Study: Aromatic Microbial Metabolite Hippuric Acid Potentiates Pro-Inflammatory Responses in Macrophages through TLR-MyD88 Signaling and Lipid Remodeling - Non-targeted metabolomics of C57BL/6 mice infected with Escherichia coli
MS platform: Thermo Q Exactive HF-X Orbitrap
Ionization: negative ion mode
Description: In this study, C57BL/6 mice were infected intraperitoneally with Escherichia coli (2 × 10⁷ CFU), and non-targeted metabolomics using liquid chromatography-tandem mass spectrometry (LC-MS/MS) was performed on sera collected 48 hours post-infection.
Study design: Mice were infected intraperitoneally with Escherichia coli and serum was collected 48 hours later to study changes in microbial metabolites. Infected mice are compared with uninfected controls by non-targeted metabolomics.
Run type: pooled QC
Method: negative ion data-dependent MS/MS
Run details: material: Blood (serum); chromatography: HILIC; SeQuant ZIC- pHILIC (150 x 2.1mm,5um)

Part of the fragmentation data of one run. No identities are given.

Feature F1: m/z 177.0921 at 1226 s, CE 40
177.0921;999, 149.0974;238

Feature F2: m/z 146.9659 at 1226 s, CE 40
124.6849;96, 119.7763;107, 98.0599;102, 92.2750;97, 67.5575;105, 61.9883;999, 59.0968;128

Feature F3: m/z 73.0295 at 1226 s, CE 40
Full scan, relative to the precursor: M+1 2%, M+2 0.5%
73.0295;999, 65.0330;10

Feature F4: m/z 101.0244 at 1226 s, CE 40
101.0240;999, 58.0270;986

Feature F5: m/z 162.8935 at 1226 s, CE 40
162.8936;999, 147.0811;16, 147.0303;12, 145.8909;56, 135.0812;13, 134.9136;12, 133.0659;68, 124.9188;12, 122.9675;17, 118.9925;18, 116.9208;528, 115.9209;23, 89.0429;20, 75.0592;11, 61.9883;56, 56.9956;34

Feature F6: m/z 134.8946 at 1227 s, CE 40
134.8947;999, 94.9841;50, 93.0345;86, 90.9235;48, 60.9514;45, 58.0470;42

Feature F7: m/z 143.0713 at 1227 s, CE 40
119.2345;999, 91.1620;917, 80.3104;998, 78.3903;920

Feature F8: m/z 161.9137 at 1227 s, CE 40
161.9138;150, 115.9207;999

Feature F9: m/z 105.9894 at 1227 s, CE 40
90.4382;172, 79.7384;182, 78.9592;626, 78.2394;150, 75.4671;150, 65.9686;183, 59.9963;999

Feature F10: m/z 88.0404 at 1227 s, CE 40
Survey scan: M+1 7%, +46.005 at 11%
88.0404;999, 82.1567;301, 51.4352;249

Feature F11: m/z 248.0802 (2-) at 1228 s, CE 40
409.2453;62, 360.6036;57, 321.3021;59, 259.3640;59, 248.0802;999, 246.5435;64, 215.2905;59, 186.9062;89, 184.5058;199, 184.0018;879, 153.5217;55, 98.6899;57, 61.9883;609, 58.7930;50

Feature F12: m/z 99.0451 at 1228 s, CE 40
99.0452;606, 90.9876;613, 57.0344;999
